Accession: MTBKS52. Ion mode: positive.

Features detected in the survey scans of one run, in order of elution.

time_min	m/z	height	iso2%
10.90	291.906	4.1e0	-
10.91	143.958	4.1e1	-
10.91	165.987	1.7e1	-
10.91	160.978	1.2e1	-
10.92	147.973	2.0e1	-
10.92	169.975	1.5e1	-
10.92	208.950	7.1e0	-
10.92	313.896	7.1e0	-
10.93	117.934	3.0e0	-
10.93	113.965	4.5e1	-
10.94	101.045	1.2e1	-
10.95	125.969	1.2e1	-
10.95	249.036	7.7e0	-
10.96	111.950	5.0e0	-
10.96	151.965	4.2e0	-
10.97	101.011	7.1e0	-
10.98	154.990	3.3e1	-
10.98	114.971	5.1e0	-
10.98	139.991	3.5e1	-
11.00	154.986	3.1e1	-
11.03	100.010	1.0e1	-
11.04	110.021	9.1e1	-
11.04	100.512	4.5e1	-
11.04	141.001	3.2e1	-
11.04	119.056	5.1e0	-
11.05	100.508	4.6e1	-
11.06	113.016	2.9e1	-
11.06	112.975	1.0e1	-
11.06	114.014	1.0e1	-
11.06	171.156	6.1e0	-
11.08	143.960	4.0e1	-
11.08	159.966	2.3e1	-
11.09	113.968	4.3e1	-
11.09	283.183	6.1e0	-
11.09	242.879	9.8e0	-
11.09	270.903	5.1e0	-
11.13	100.512	4.1e1	-
11.14	284.910	2.2e1	-
11.15	140.961	1.6e1	-
11.15	142.986	1.4e1	-
11.15	142.958	8.1e0	-
11.16	241.884	5.3e1	-
11.16	125.966	1.1e1	-
11.16	280.904	7.1e0	-
11.17	151.953	3.0e0	-
11.18	185.997	1.4e1	-
11.18	146.988	7.1e0	-
11.19	183.983	1.1e1	-
11.20	187.967	1.4e1	-
11.20	244.888	7.1e0	-
11.20	113.019	3.3e1	-
11.21	286.882	1.6e1	-
11.22	130.969	7.3e1	-
11.22	101.509	9.1e0	-
11.23	306.877	1.3e1	-
11.25	110.520	1.2e1	-
11.25	478.299	8.2e0	-
11.25	137.958	6.1e0	-
11.25	182.981	6.6e1	-
11.25	156.982	2.2e1	-
11.25	114.017	1.0e1	-
11.25	126.968	9.1e0	-
11.25	102.024	9.0e0	-
11.26	111.523	5.9e1	-
11.30	113.020	3.3e1	-
11.30	258.895	2.5e1	-
11.30	119.051	7.5e0	-
11.31	101.074	2.0e1	-
11.31	130.971	6.3e1	-
11.31	241.883	5.9e1	-
11.31	115.971	1.6e1	-
11.32	102.041	8.8e0	-
11.32	112.942	6.1e0	-
11.33	172.002	1.8e1	-
11.36	139.993	3.4e1	-
11.36	183.982	1.3e1	-
11.36	172.974	2.6e1	-
11.37	172.994	2.5e1	-
11.37	109.516	6.1e0	-
11.38	125.965	1.0e1	-
11.39	137.977	6.1e0	-
11.40	147.972	1.4e1	-
11.40	102.025	1.2e1	-
11.41	256.911	1.4e1	-
11.42	148.964	7.1e0	-
11.42	167.010	4.1e0	-
11.43	303.895	2.1e1	-
11.45	127.974	4.1e0	-
11.47	102.511	7.4e0	-
11.47	182.983	8.8e1	-
11.47	113.016	3.3e1	-
11.47	139.033	1.0e1	-
11.48	143.961	4.1e1	-
11.50	100.011	1.5e1	-
11.51	126.983	1.5e1	-
11.51	137.973	9.1e0	-
11.52	201.003	1.5e1	-
11.53	147.970	2.3e1	-
11.53	153.986	1.7e1	-
11.53	115.963	1.2e1	-
11.55	187.972	1.3e1	-
11.55	137.973	9.1e0	-
11.56	241.893	5.6e1	-
11.57	182.984	8.0e1	-
11.57	223.988	4.3e1	-
11.58	112.520	3.9e1	-
11.58	145.957	2.3e1	-
11.58	147.975	1.4e1	-
11.59	114.017	8.1e0	-
11.60	114.027	8.9e0	-
11.61	130.970	6.4e1	-
11.61	101.012	6.1e0	-
11.62	101.076	1.9e1	-
11.64	111.523	5.9e1	-
11.64	101.071	1.8e1	-
11.64	113.019	2.9e1	-
11.64	254.942	1.2e1	-
11.66	124.959	1.0e1	-
11.67	111.520	6.0e1	-
11.67	143.964	5.5e1	-
11.68	128.953	2.8e1	-
11.69	126.965	1.2e1	-
11.69	110.525	1.9e1	-
11.69	101.076	1.7e1	-
11.70	146.989	7.3e0	-
11.71	143.958	5.4e1	-
11.72	171.997	2.3e1	-
11.72	204.977	6.1e0	-
11.73	140.998	3.0e1	-
11.74	100.009	1.3e1	-
11.75	303.867	1.9e1	-
11.75	151.960	1.8e1	-
11.75	101.071	2.4e1	-
11.76	113.964	3.9e1	-
11.76	102.508	1.3e1	-
11.77	274.853	1.6e1	-
11.77	114.016	1.6e1	-
11.80	153.974	2.7e1	-
11.80	182.979	9.1e1	-
11.80	113.018	3.7e1	-
11.81	101.010	1.0e1	-
11.81	503.375	8.2e0	-
11.82	112.520	3.9e1	-
11.83	139.992	4.2e1	-
11.83	109.016	1.0e1	-
11.84	115.964	1.5e1	-
11.84	108.025	7.1e0	-
11.85	145.954	2.7e1	-
11.85	140.955	2.6e1	-
11.85	114.968	5.1e0	-
11.86	148.973	1.1e1	-
11.87	259.921	9.4e0	-
11.88	126.974	2.1e1	-
11.88	149.951	1.8e1	-
11.88	179.012	7.4e0	-
11.89	130.970	5.3e1	-
11.89	109.026	1.0e1	-
11.90	243.874	1.7e1	-
11.91	102.027	1.2e1	-
11.91	114.022	7.8e0	-
11.93	304.900	7.1e0	-
11.94	140.996	4.9e1	-
11.94	114.973	1.0e1	-
11.95	114.013	1.2e1	-
11.97	223.990	6.7e1	-
11.97	143.963	6.1e1	-
11.97	147.959	1.4e1	-
11.97	139.992	3.8e1	-
11.97	269.204	1.8e1	-
11.98	165.988	4.0e1	-
11.99	140.952	3.1e1	-
11.99	101.503	8.4e0	-
12.00	130.972	4.6e1	-
12.00	284.910	3.7e1	-
12.00	314.894	6.1e0	-
12.01	101.072	1.6e1	-
12.01	166.989	1.2e1	-
12.02	128.953	2.0e1	-
12.02	484.372	1.5e1	-
12.02	151.983	1.2e1	-
12.02	115.959	1.2e1	-
12.02	137.981	1.3e1	-
12.02	454.422	7.4e0	-
12.03	112.519	4.3e1	-
12.03	197.007	9.7e0	-
12.05	241.884	5.8e1	-
12.05	154.973	5.4e1	-
12.06	110.515	2.1e1	-
12.07	445.315	8.7e1	-
12.07	224.986	1.5e1	-
12.07	109.018	7.1e0	-
12.08	143.966	5.9e1	-
12.08	140.997	3.6e1	-
12.08	124.955	1.1e1	-
12.08	108.034	7.1e0	-
12.08	113.524	7.1e0	-
12.09	358.276	3.0e1	-
12.12	101.077	2.6e1	-
12.12	156.967	1.8e1	-
12.12	454.351	1.8e1	-
12.13	113.018	4.1e1	-
12.13	256.890	1.0e1	-
12.13	213.903	7.7e0	-
12.13	314.233	1.0e1	-
12.13	101.507	9.1e0	-
12.14	283.228	1.3e1	-
12.14	119.009	6.7e0	-
12.15	140.954	3.2e1	-
12.15	289.896	1.1e1	-
12.16	269.207	1.7e1	-
12.17	112.522	3.9e1	-
12.18	454.368	2.8e1	-
12.18	100.007	1.3e1	-
12.19	154.985	5.2e1	-
12.19	145.953	3.5e1	-
12.19	144.978	1.7e1	-
12.19	130.011	8.2e0	-
12.19	287.915	7.1e0	-
12.20	113.967	4.3e1	-
12.21	111.518	6.8e1	-
12.21	335.276	3.7e1	-
12.21	130.006	5.1e0	-
12.22	125.972	2.2e1	-
12.23	223.992	6.9e1	-
12.23	101.504	1.0e1	-
12.23	114.014	1.0e1	-
12.24	287.891	1.1e1	-
12.24	101.073	3.2e1	-
12.24	160.985	1.4e1	-
12.25	154.976	6.2e1	-
12.25	327.245	3.9e1	-
12.25	110.973	5.7e0	-
12.26	147.970	8.1e0	-
12.26	285.933	4.7e0	-
12.28	258.903	2.2e1	-
12.28	171.982	1.1e1	-
12.28	405.250	9.1e0	-
12.29	115.970	1.4e1	-
12.30	156.984	1.8e1	-
12.30	140.995	3.8e1	-
12.30	100.011	1.5e1	-
12.30	138.981	9.1e0	-
12.31	145.948	3.7e1	-
12.32	102.511	6.1e0	-
12.34	125.965	2.3e1	-
12.35	193.011	1.1e1	-
12.36	112.523	3.9e1	-
12.39	165.984	4.8e1	-
12.39	113.018	4.4e1	-
12.39	142.956	1.4e1	-
12.40	139.987	5.2e1	-
12.40	327.241	2.0e1	-
12.40	124.962	1.4e1	-
12.40	160.976	7.1e0	-
12.40	100.023	1.0e1	-
12.43	145.950	2.5e1	-
12.44	190.969	7.9e0	-
12.46	100.012	1.8e1	-
12.46	154.972	7.4e1	-
12.46	101.505	1.1e1	-
12.47	130.977	3.1e1	-
12.48	111.522	7.4e1	-
12.48	201.008	1.1e1	-
12.49	271.886	1.2e1	-
12.49	166.991	9.1e0	-
12.49	108.017	5.1e0	-
12.50	140.952	2.9e1	-
12.50	142.999	2.7e1	-
12.51	112.519	3.8e1	-
12.51	144.985	2.6e1	-
12.51	111.524	7.4e1	-
12.51	139.988	5.2e1	-
12.51	165.988	4.0e1	-
12.52	149.955	1.9e1	-
12.55	100.010	2.1e1	-
12.55	130.003	6.1e0	-
12.57	242.891	1.4e1	-
12.57	115.964	1.2e1	-
12.57	196.995	1.1e1	-
12.59	168.004	1.0e1	-
12.60	125.973	2.1e1	-
12.61	143.965	6.5e1	-
12.61	301.133	2.0e1	-
12.62	165.987	5.2e1	-
12.62	303.867	1.3e1	-
12.63	113.019	4.6e1	-
12.64	139.989	5.4e1	-
12.64	101.071	2.4e1	-
12.64	283.898	8.1e0	-
12.67	187.976	1.9e1	-
12.68	113.967	3.9e1	-
12.68	517.359	2.2e1	-
12.68	429.321	4.4e1	-
12.69	287.914	7.1e0	-
12.70	282.917	3.1e1	-
12.70	110.520	1.9e1	-
12.70	101.007	1.3e1	-
12.71	112.522	5.2e1	-
12.71	142.993	3.2e1	-
12.73	140.999	3.2e1	-
12.73	101.079	2.0e1	-
12.74	142.984	1.6e1	-
12.76	109.531	7.1e0	-
12.79	145.001	1.3e1	-
12.79	157.013	1.1e1	-
12.79	111.521	7.6e1	-
12.79	114.018	1.4e1	-
12.82	101.069	3.3e1	-
12.83	126.984	1.3e1	-
12.84	126.973	1.7e1	-
12.84	137.960	1.1e1	-
12.84	113.515	6.2e0	-
12.84	151.983	2.0e1	-
12.85	130.967	3.0e1	-
12.85	101.012	1.1e1	-
12.86	154.976	7.9e1	-
12.87	241.882	5.7e1	-
12.90	111.524	8.9e1	-
12.90	195.993	5.2e1	-
12.92	114.014	1.2e1	-
12.93	108.020	1.6e1	-
12.93	115.958	8.4e0	-
12.94	154.973	8.0e1	-
12.95	128.967	1.0e1	-
12.95	129.045	9.1e0	-
12.95	225.000	2.7e1	-
12.96	100.510	7.4e1	-
12.96	113.018	5.3e1	-
12.98	190.988	8.1e0	-
12.98	108.966	4.5e0	-
12.99	145.960	3.3e1	-
12.99	125.963	1.5e1	-
12.99	299.904	7.2e0	-
13.00	146.988	1.2e1	-
13.01	284.907	3.2e1	-
13.01	165.984	5.4e1	-
13.01	102.515	7.1e0	-
13.02	223.992	9.1e1	-
13.02	256.925	1.8e1	-
13.02	108.033	9.2e0	-
13.03	199.987	6.1e0	-
13.04	157.999	1.3e1	-
13.05	606.657	6.6e0	-
13.06	284.907	3.7e1	-
13.06	291.887	2.1e1	-
13.06	494.790	9.9e0	-
13.07	167.958	8.2e0	-
13.08	143.960	7.4e1	-
13.08	165.990	5.0e1	-
13.08	149.982	1.5e1	-
13.09	111.522	8.3e1	-
13.09	112.514	3.6e1	-
13.10	110.018	8.6e1	-
13.11	140.953	3.3e1	-
13.11	101.073	2.9e1	-
13.12	112.522	5.0e1	-
13.12	130.968	1.7e1	-
13.13	126.969	1.3e1	-
13.14	295.930	8.1e0	-
13.14	306.879	7.1e0	-
13.16	258.877	1.3e1	-
13.16	575.394	1.2e1	-
13.17	144.981	3.0e1	-
13.17	271.894	8.1e0	-
13.17	119.009	7.1e0	-
13.17	160.975	1.2e1	-
13.18	188.979	2.0e1	-
13.18	101.514	1.2e1	-
13.18	147.952	9.1e0	-
13.18	114.972	8.2e0	-
13.19	101.015	1.1e1	-
13.19	159.987	5.1e0	-
13.20	158.965	8.7e1	-
13.20	101.069	2.8e1	-
13.20	169.986	9.1e0	-
13.22	140.960	2.5e1	-
13.22	113.957	2.2e1	-
13.22	258.900	1.4e1	-
13.23	110.520	1.8e1	-
13.23	190.972	6.7e0	-
13.26	284.914	3.5e1	-
13.26	148.970	7.1e0	-
13.27	272.914	7.1e0	-
13.28	231.929	4.5e0	-
13.28	110.018	8.3e1	-
13.28	100.509	6.6e1	-
13.29	438.414	6.1e0	-
13.29	102.020	5.2e0	-
13.31	137.968	2.1e1	-
13.32	158.964	8.0e1	-
13.32	113.018	5.3e1	-
13.32	183.962	1.4e1	-
13.33	155.966	1.4e1	-
13.33	102.512	1.2e1	-
13.33	254.913	1.2e1	-
13.34	114.012	1.8e1	-
13.34	126.976	1.4e1	-
13.34	165.988	3.6e1	-
13.34	142.988	2.5e1	-
13.35	154.973	7.8e1	-
